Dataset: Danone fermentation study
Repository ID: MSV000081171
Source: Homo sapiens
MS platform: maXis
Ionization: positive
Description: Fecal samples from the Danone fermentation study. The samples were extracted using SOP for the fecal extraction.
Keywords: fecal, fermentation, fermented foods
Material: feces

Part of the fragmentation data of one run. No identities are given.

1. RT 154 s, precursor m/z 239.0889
239.0863:100 163.0741:14 223.1370:10 155.0668:9 85.0226:9 222.1011:8 192.0795:8 203.9451:7 193.0603:7 137.0064:6 193.1587:6 175.0766:6 220.0996:6 105.0340:6

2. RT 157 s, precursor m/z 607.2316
605.2219:100 607.2365:40 365.1346:37 337.1086:17 267.1588:14 366.1524:11 293.1344:10 151.0414:9 323.1463:6 179.0685:5 588.8262:5 384.0403:5 157.0846:5 291.0355:5

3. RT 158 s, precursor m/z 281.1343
281.1351:100 251.1260:14 265.1487:6 181.1186:5 239.0434:4 177.0705:4 193.0546:4 246.1188:4 116.9992:3 209.0901:3 178.9919:3 245.1317:3 264.1471:3 83.0895:3

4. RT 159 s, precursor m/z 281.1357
281.1344:100 139.0380:21 204.1072:15 263.2403:14 144.0354:13 216.0278:12 99.0800:11 123.0766:11 147.0849:11 151.0661:10 257.0789:10 124.0346:9 125.1332:9 221.0131:9

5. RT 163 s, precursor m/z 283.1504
181.0511:100 123.0413:81 283.1513:63 167.0680:29 225.1062:25 237.0276:23 124.0507:23 203.1418:22 225.1378:18 156.0066:17 182.0498:15 251.1226:14 160.1211:12 248.2434:12

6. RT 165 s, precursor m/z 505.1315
505.1357:100 267.1514:15 337.1058:11 422.1320:7 338.8472:7 133.1009:6 247.0909:6 181.0435:6 365.0861:6 355.1023:6 276.1141:5 265.1386:5 407.1333:5 435.2636:5

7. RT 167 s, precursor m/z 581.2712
267.1570:100 337.1047:18 268.1617:13 269.1632:3 338.1084:3 249.1484:2 181.0454:2 265.1401:2 523.2725:1 365.1277:1 419.1691:1

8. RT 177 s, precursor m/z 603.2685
415.1635:100 263.0801:36 245.0701:26 227.0592:19 416.1668:18 433.1759:6 209.0491:5 264.0836:5 417.1671:4 228.0640:3 246.0731:3 181.0524:2 281.0991:1 249.0642:1

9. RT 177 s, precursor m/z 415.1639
415.1629:100 263.0795:71 245.0689:48 227.0590:31 264.0856:9 281.0901:9 228.0592:7 413.2087:6 246.0733:5 265.0793:4 263.0376:4 199.0675:4 165.0218:3 209.0503:3

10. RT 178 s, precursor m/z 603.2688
415.1638:100 245.0688:38 263.0794:33 416.1666:22 227.0583:18 417.1724:8 228.0618:5 264.0862:4 181.0489:4 433.1701:4 209.0454:4 281.0877:4 365.1350:3 416.1243:3

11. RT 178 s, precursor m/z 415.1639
263.0793:100 415.1612:87 245.0706:61 149.0594:19 227.0596:18 228.0627:10 181.0492:8 246.0670:8 171.0320:7 336.0674:7 211.0949:7 264.0818:6 413.1816:6 355.0789:6

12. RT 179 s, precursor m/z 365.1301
365.1354:100 363.1848:4 131.0813:3 245.0517:3 216.1001:3 282.1026:2 227.0625:2 183.0980:2 315.8815:2 363.1528:2 121.0286:2 338.1038:2 225.0983:2 316.0866:2

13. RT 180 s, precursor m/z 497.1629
497.1655:100 357.1167:16 151.0398:15 107.0493:14 276.1621:14 313.0987:12 307.1581:12 384.0315:12 281.1646:11 160.0936:10 305.0952:10 78.1085:10 219.8642:10 486.0835:10

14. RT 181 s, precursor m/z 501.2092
501.2082:100 499.2051:10 498.1979:7 498.6976:6 268.0953:4 282.1509:3 328.0728:3 209.1554:3 149.0624:3 283.1534:3 499.2819:2 151.0533:2 292.0579:2 499.1472:2

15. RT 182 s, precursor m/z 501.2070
501.2039:100 173.0634:12 107.0465:12 229.0823:11 180.0662:11 261.1293:11 498.1580:10 373.1275:10 295.1051:10 334.1379:9 206.9868:9 211.0164:8 290.9629:8 364.1263:8

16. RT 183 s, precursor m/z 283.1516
283.1495:100 133.0634:10 265.1822:10 160.0716:6 281.1447:6 107.0502:6 213.1219:6 99.0465:6 232.1261:6 121.0683:5 281.1081:5 85.0638:5 212.1535:5 207.0931:5

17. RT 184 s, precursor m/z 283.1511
283.1512:100 265.1410:10 236.9505:10 107.0502:10 135.0810:9 222.0793:8 161.0597:8 179.0080:8 147.0838:7 223.1363:7 264.0988:7 277.2158:7 246.1032:7 101.0597:7

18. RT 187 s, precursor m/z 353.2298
353.2304:100 351.1729:25 333.1785:10 246.0976:7 215.0219:7 238.1056:6 178.9966:6 255.0988:6 268.1462:6 154.1253:6 258.0513:6 313.0751:5 292.0362:5 187.0615:5

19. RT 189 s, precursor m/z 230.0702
230.0707:100 105.0332:63 149.0584:25 150.0637:24 215.0229:22 197.0101:9 106.0367:9 179.0017:8 207.0562:8 181.0353:6 225.0652:5 217.0271:4 100.9905:3 198.0128:3

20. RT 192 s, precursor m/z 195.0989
195.0990:100 152.0400:19 135.1176:15 164.0441:9 165.0547:8 188.0710:8 105.0320:8 85.0676:8 89.0570:6 171.9675:6 181.0391:6 113.0625:6 177.1001:6 146.0330:5

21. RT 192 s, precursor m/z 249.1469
249.1451:100 215.0345:13 157.0949:9 193.0025:9 169.0963:8 188.0842:8 217.0680:8 229.0793:8 213.0546:7 93.0712:7 215.0136:7 165.0540:6 109.0290:6 231.0305:6

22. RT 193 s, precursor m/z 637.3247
637.3231:100 344.1714:99 343.1642:58 345.1708:21 469.2514:15 512.2454:14 323.1790:10 285.1524:9 513.2412:6 529.7003:6 271.1417:6 446.0999:6 286.1686:6 323.1467:6

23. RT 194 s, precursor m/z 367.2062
365.1373:100 367.2079:33 251.1243:11 365.1952:9 309.1682:8 365.2339:7 365.0832:6 365.0070:5 105.0368:4 291.1531:3 349.1994:3 123.0713:3 271.1053:3 310.1711:3

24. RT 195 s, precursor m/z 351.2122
351.2140:100 235.0929:10 349.1579:6 349.1919:6 349.1259:5 293.1278:5 333.2085:4 293.1670:4 263.0976:3 167.0989:3 85.0670:3 278.0556:3 301.0517:3 105.0350:3

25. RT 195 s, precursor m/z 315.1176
149.0591:100 105.0315:12 150.0621:10 263.0826:2 130.0912:1 295.0941:1 106.0370:1 134.0649:1

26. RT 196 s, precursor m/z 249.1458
249.1464:100 95.0861:5 153.0560:3 215.0208:3 164.0750:2 207.0851:2 157.9743:2 175.1000:2 236.0843:2 82.0245:2 228.1228:2 105.0313:2 218.1058:2 228.0556:2

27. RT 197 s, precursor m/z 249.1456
249.1453:100 198.0305:3 215.0250:3 218.1096:3 161.0536:2 180.0679:2 233.0773:2 167.9039:2 107.0836:2 158.0784:2 232.0846:2 241.0873:2 112.9950:2 240.1033:2

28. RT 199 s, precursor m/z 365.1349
365.1350:100 309.1651:2 215.0204:2 105.0325:2 76.1111:2 133.1728:2 191.0647:2 235.0624:2 247.0849:2 347.1815:2 157.0202:1 363.1920:1 344.1255:1 363.1122:1

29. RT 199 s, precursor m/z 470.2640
470.2652:100 345.1855:56 344.1707:14 346.1793:12 197.0110:9 271.1412:9 285.0710:8 221.1286:8 345.8275:7 180.0974:6 209.0659:6 217.0781:6 456.1867:6 285.1545:5

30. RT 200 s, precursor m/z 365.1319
365.1352:100 363.2089:3 225.0398:3 243.0940:3 249.1011:2 363.1835:2 251.1231:2 170.1541:2 363.0835:2 179.0007:1 137.0617:1 235.0822:1 348.2120:1 259.0823:1

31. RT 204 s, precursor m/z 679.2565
365.1368:100 337.1044:63 366.1375:26 367.1404:6 338.1114:6 365.1951:4 503.0100:3 335.1396:3 342.1817:3 349.1749:3 89.0611:3 592.5562:3 126.0943:2 167.1115:2

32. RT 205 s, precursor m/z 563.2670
337.1050:100 249.1441:29 338.1077:26 89.0584:9 339.1053:6 250.1488:5 427.2094:5 525.1689:5 133.0864:5 221.1312:4 561.2629:4 160.9866:4 247.1239:4 107.8968:4

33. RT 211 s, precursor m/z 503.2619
503.2599:100 120.0812:2 175.1250:2 399.6747:2 291.0936:2 417.1795:1 209.1310:1 398.1986:1 337.1044:1 321.1634:1 429.6819:1 500.7377:1 343.1780:1 369.2019:1

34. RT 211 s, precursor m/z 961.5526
481.2797:100 482.2853:32 375.2489:24 403.2572:22 447.2761:19 411.2502:18 429.2611:18 315.2386:18 961.5609:17 483.2934:14 369.2035:12 231.1404:11 327.1918:11 463.2716:11

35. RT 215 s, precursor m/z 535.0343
535.0371:100 302.9872:58 337.1042:20 188.0720:20 348.9776:17 201.9593:16 301.9812:9 233.0028:9 183.9527:9 349.9787:8 278.9864:7 347.9810:7 290.9923:7 189.0705:6

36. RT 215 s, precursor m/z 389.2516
389.2493:100 293.0741:10 221.0801:9 337.0914:8 149.0600:7 387.2095:7 247.0765:7 281.0803:6 338.2055:6 353.2382:6 166.1276:6 188.0319:6 192.0763:6 227.1232:6

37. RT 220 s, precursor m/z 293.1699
293.1685:100 247.0861:12 160.9945:10 265.0917:9 107.0542:9 186.0991:9 208.1378:9 152.1201:8 126.1035:8 291.2173:7 219.1277:7 145.1033:7 278.2218:7 163.1080:6

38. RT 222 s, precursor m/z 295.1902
209.1173:100 293.1716:56 125.0555:28 126.0593:18 127.1132:17 149.0944:16 145.1036:16 249.1850:15 155.1037:15 121.0629:12 277.0945:12 135.1192:11 148.9861:11 163.1162:11

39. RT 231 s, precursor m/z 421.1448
421.1445:100 419.2365:39 419.2055:13 202.1312:12 197.1282:11 268.0749:10 368.1241:10 157.0627:9 222.9574:9 209.0568:7 326.1009:7 187.1156:7 226.1021:7 245.1464:7

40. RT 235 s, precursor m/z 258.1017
163.0751:100 197.0113:88 258.1010:83 105.0335:55 164.0754:46 215.0202:29 231.1429:13 239.0949:13 169.0477:12 176.0680:12 133.0089:12 77.0395:11 165.1294:11 209.0669:11

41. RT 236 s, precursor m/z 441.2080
233.0783:100 425.3137:94 117.0901:79 438.2863:69 262.1217:65 302.1418:57 231.0923:53 417.0872:51 144.0759:49 285.1048:49 197.0818:46 246.1451:46 140.0759:44 181.1338:44

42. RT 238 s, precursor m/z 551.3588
331.0623:100 551.3631:73 426.2755:68 300.1866:51 301.1865:42 515.1914:41 295.0827:41 333.0583:32 197.0099:30 215.0245:29 313.0934:26 178.9998:25 323.0799:24 549.3128:24

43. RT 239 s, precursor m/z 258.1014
258.1009:100 215.0250:51 197.0847:33 197.0116:29 163.0755:27 105.0331:24 179.0009:15 240.1331:9 164.0759:9 160.9918:8 189.0428:8 216.9116:7 174.9989:7 115.0022:6

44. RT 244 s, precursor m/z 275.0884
275.0879:100 213.1239:9 147.1051:8 220.0666:8 206.0793:8 229.9973:8 137.1298:7 93.0725:7 234.9046:7 255.1099:7 130.0791:6 191.0724:6 205.0785:6 163.1412:6

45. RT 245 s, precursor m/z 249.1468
249.1432:100 178.9960:15 163.0723:14 235.0958:11 130.9992:9 83.0900:9 205.0735:9 147.1205:7 247.0472:7 107.0858:7 185.9215:7 205.0419:7 99.0827:6 149.0447:6

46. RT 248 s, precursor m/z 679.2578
365.1367:100 337.1044:46 366.1390:20 338.1067:11 367.1370:5 369.1917:4 363.1773:3 365.0769:3 142.8796:3 244.0940:2 469.0557:2 322.2115:2 337.0345:2 366.2062:2

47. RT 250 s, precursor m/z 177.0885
177.0897:100 95.0441:9 119.0357:9 97.9905:9 175.1472:9 136.9346:7 172.9438:7 167.0402:7 149.0097:6 160.9897:6

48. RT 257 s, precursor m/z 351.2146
351.2126:100 349.1888:24 149.0591:11 89.0613:9 178.0768:9 349.2330:9 111.0883:8 295.0846:8 247.1052:7 315.2245:7 333.1732:7 116.0736:7 113.0934:6 331.2013:6

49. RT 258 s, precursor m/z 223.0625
223.0645:100 105.0312:49 217.0742:40 209.0136:32 207.1449:25 153.1259:23 137.0247:22 178.9996:21 204.1179:21 197.0154:21 179.1388:18 211.1143:18 124.0806:18 145.0200:18

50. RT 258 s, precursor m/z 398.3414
398.3398:100 337.1028:7 355.0275:4 93.0676:4 247.1159:4 373.1395:4 178.1155:4 319.1173:4 396.3378:4 386.0292:4 164.1968:3 197.0060:3 285.0947:3 293.1764:3

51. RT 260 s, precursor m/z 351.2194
351.2163:100 349.2035:10 215.0237:5 163.1062:4 113.0580:4 140.9315:4 114.0967:4 212.1419:4 310.9812:4 313.2267:4 247.0813:4 311.1860:4 349.1653:4 125.0921:3

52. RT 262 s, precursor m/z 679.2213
365.1353:100 337.1043:55 366.1393:23 338.1031:13 359.2227:4 353.2281:4 676.3578:3 640.8383:3 677.7083:3 197.0650:3 645.4872:3 335.2253:3 477.7088:3 530.9467:3

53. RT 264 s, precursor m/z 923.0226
923.0162:100 789.9890:56 677.9777:29 247.9315:16 321.9317:12 565.9605:11 453.9503:9 451.9554:8 657.9741:8 319.9327:8 545.9520:7 678.9654:7 245.9369:6 229.9216:6

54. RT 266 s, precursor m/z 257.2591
240.2299:100 257.2620:61 241.2427:25 152.0128:11 97.1039:11 246.1082:10 128.9853:9 135.0852:9 155.0024:9 215.0240:8 229.0892:8 105.0300:7 204.1458:7 236.1241:7

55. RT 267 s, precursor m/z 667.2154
353.0981:100 337.1054:46 354.1006:21 338.1069:9 353.2275:5 261.0385:3 213.1608:3 85.0680:3 355.2495:3 385.1724:3 371.0597:3 495.2048:3 330.0898:3 398.0169:3

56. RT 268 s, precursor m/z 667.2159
353.0999:100 337.1055:43 354.1016:20 338.1096:11 355.1017:5 353.2280:2 207.1024:2 339.1306:2 336.9955:2 279.1248:2 353.1863:2 431.4418:1 337.1972:1 127.1093:1

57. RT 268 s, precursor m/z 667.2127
353.1000:100 337.1050:74 354.1034:24 338.1081:13 665.2924:5 355.1061:4 105.0319:3 635.7021:3 665.4238:3 497.2043:3 109.0258:3 233.1296:2 321.1995:2 476.5668:2

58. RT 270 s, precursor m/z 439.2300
439.2281:100 437.2562:18 437.1689:16 437.2890:14 436.2853:11 341.2351:11 149.0616:10 337.1148:8 313.2208:8 193.1427:8 99.0422:8 246.0768:8 184.0658:7 247.0883:7

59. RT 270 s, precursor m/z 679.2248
365.1354:100 337.1060:40 366.1375:30 338.1060:12 365.1925:6 365.0892:6 440.0019:5 339.1120:4 367.1700:3 274.1380:3 337.7587:3 516.9881:3 302.1906:3 471.1254:3

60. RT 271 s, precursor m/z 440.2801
184.0755:100 440.2801:20 292.1449:18 307.8969:17 246.8985:16 246.1566:15 295.0468:14 257.1546:13 293.2173:13 185.0779:13 399.0747:13 105.0329:12 254.9292:12 376.8360:12

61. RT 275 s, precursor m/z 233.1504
233.1491:100 105.0327:32 209.0690:16 164.0273:10 215.0220:10 214.1274:8 213.0960:7 218.0729:7 184.0784:7 210.9921:7 137.9805:7 231.1037:7 131.9197:6 155.1085:6

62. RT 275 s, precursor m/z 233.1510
233.1504:100 105.0336:10 215.0246:6 178.9946:5 162.0956:5 79.0565:5 209.2533:4 109.0517:4 191.0824:4 209.0717:3 113.9615:3 175.1054:3 134.9668:3 208.9424:3

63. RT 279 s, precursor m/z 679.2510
365.1354:100 337.1051:51 366.1418:39 367.1289:8 338.1044:6 339.1169:4 303.1569:4 365.0670:4 197.0021:4 349.1949:4 173.0972:3 227.0610:3 261.0939:3 290.2069:3

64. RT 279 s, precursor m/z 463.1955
463.1960:100 461.2566:15 443.2791:14 123.0385:12 214.9248:12 377.3314:12 233.0775:12 339.2071:11 319.1578:10 259.8762:10 357.2223:10 396.9357:10 267.1322:10 215.0218:9

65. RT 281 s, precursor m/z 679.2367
365.1351:100 337.1023:77 366.1398:42 338.1115:11 365.0775:6 367.1243:5 339.1158:5 373.8653:5 367.1843:4 393.2584:4 481.2414:4 215.0443:4 676.4061:4 307.2242:4

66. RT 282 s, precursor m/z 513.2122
269.1348:100 270.1385:16 513.2090:13 180.0965:6 267.1644:6 459.3860:4 95.0331:4 511.2480:3 187.1245:3 288.0379:3 402.1559:3 382.1698:3 390.1810:3 391.3194:3

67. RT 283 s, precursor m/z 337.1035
337.1041:100 335.2185:17 197.0584:1

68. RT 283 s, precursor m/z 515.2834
269.1362:100 270.1331:20 269.0999:11 267.1498:7 475.0328:3 513.2131:3 247.0812:3 313.1147:3 496.2420:3 386.1146:3 432.6845:3 433.9949:2 179.1052:2 220.1386:2

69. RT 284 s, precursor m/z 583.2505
337.1047:100 338.1067:21 335.2175:15 267.1562:5 339.1101:4 335.1613:4 337.2333:4 383.2554:3 580.3632:3 365.1263:3 223.0531:3 269.1393:3 381.1480:2 264.9593:2

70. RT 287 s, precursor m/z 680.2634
365.1372:100 337.1080:65 366.1396:39 338.1085:13 351.2219:7 335.2177:5 458.0102:3 191.1033:3 315.1663:3 335.3105:3 339.1029:3 338.0676:3 265.1596:3 367.1452:3

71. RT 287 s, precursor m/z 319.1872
319.1894:100 317.2076:24 149.0593:22 123.1167:14 317.1665:13 272.0627:12 81.0728:11 145.0169:11 275.1053:11 290.1230:11 308.6826:10 221.0472:10 167.1002:9 290.1494:9

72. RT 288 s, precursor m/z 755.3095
755.3137:100 695.2911:39 696.3007:17 342.1824:13 507.2166:13 365.1300:12 253.1606:12 389.1568:12 510.3125:12 636.2747:12 636.0229:11 143.1081:10 355.2138:10 439.1849:10

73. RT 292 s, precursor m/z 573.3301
337.1012:100 365.1358:60 261.1089:45 227.1301:24 123.0811:19 141.0923:17 243.1214:14 338.1043:13 373.2308:12 263.1136:11 366.1343:11 137.1370:9 479.4453:9 239.0799:9

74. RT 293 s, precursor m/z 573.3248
337.1027:100 261.1040:29 365.1338:28 171.1041:27 543.1269:13 338.1044:13 125.0009:12 287.2670:11 417.0579:11 270.9871:10 415.2229:10 487.1759:10 191.1440:9 262.0563:9

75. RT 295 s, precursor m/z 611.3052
611.3027:100 423.1949:14 337.1078:11 609.3251:10 345.1992:8 211.0890:8 365.1367:8 267.1582:7 315.8201:6 101.0608:6 293.1741:6 384.2142:6 424.1896:6 197.0848:5

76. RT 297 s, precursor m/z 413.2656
413.2694:100 149.0617:28 101.0702:15 197.0127:10 411.0473:9 155.0120:9 204.1150:8 402.1951:8 358.9105:8 343.1676:7 360.2079:7 262.8997:7 195.1126:7 203.0729:7

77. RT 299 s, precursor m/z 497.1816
497.1770:100 381.0934:16 233.0799:16 382.0863:10 494.3278:9 495.3040:8 277.0698:8 420.7917:8 363.2192:8 126.0982:8 494.7870:7 181.1177:7 159.1213:7 121.0752:7

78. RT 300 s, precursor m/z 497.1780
497.1815:100 277.0633:15 495.2905:8 175.0638:7 375.1507:7 479.3042:7 445.2334:7 479.2491:7 337.0366:7 381.1000:7 337.1069:7 338.1044:7 81.0330:6 267.1178:6

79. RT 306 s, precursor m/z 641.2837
641.2847:100 263.0803:34 453.1696:25 227.1284:20 325.1949:18 255.2007:16 371.2047:16 228.1299:16 511.0372:16 301.0924:15 133.0860:15 137.0542:15 245.0634:15 337.2408:15

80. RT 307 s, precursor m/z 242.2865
242.2849:100 172.0661:10 145.1033:6 95.0855:6 119.0835:6 97.0668:6 231.0192:6 131.0031:6 183.0959:6 95.0597:5 128.0580:5 218.9811:5 191.1069:4 197.0908:4

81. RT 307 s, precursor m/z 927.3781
923.0179:100 927.3912:44 924.0168:35 867.3666:12 868.3712:9 678.9722:8 453.9417:8 790.9899:7 925.0276:7 263.1764:7 567.9682:6 229.9277:5 374.9423:5 147.0807:5

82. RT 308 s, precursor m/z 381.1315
381.1349:100 333.6907:10 359.1717:9 283.1172:9 288.2376:7 121.0301:7 198.0483:7 353.0515:7 153.0892:7 220.1056:7 203.1061:7 341.0373:7 264.2601:6 289.1599:6

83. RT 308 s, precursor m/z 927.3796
923.0156:100 924.0157:34 927.3904:32 867.3618:13 868.3740:10 925.0200:10 321.9290:9 790.9892:8 564.9672:7 247.9312:6 143.0846:6 129.0739:6 566.0505:5 567.2480:5

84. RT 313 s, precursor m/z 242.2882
85.1021:100 222.1265:70 98.9734:50 211.0775:43 180.0848:41 125.0967:39 217.0532:34 182.0524:33 197.0129:31 207.1714:27 160.0916:24 181.0534:24 149.0961:23 215.0650:23

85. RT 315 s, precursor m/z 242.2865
242.2843:100 85.1017:11 198.0146:4 139.0729:3 141.1364:3 223.1036:3 101.0582:3 125.0952:3 154.9974:3 180.1793:3 211.1361:3 81.0674:3 99.0775:3 139.1112:3

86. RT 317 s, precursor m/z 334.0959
149.0593:100 334.0967:30 105.0331:16 150.0629:15 215.0231:6 197.0124:6 179.0015:3 285.0632:2 160.9911:2 106.0367:1 267.0537:1

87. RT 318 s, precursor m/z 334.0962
149.0596:100 334.0970:34 105.0332:15 150.0626:13 215.0233:6 197.0120:4 179.0019:3 285.0634:2 160.9900:1 106.0363:1

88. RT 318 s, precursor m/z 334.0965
149.0594:100 334.0972:35 105.0333:14 150.0631:11 215.0226:4 197.0116:4 179.0016:3 285.0654:2 160.9911:2 106.0377:1

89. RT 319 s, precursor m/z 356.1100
149.0593:100 356.1068:54 105.0336:34 95.0848:16 215.0215:15 286.0700:8 100.1143:8 211.1503:8 285.0683:8 337.2369:8 354.1323:7 106.0383:7 267.0433:7 296.2573:7

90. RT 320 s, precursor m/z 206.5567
105.0333:100 197.0118:21 179.0056:18 195.0501:15 148.0904:13 204.0555:13 106.0399:8 168.9932:8 165.1141:6 81.0350:4 166.0931:4 198.8220:4 198.0119:4 151.9828:4

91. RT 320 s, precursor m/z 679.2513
365.1357:100 337.1051:48 366.1386:20 338.1081:11 367.1465:3 677.4376:3 339.2496:2 365.2217:2 339.1111:2 365.1967:2 329.1049:2 334.1170:1 485.0909:1 98.0410:1
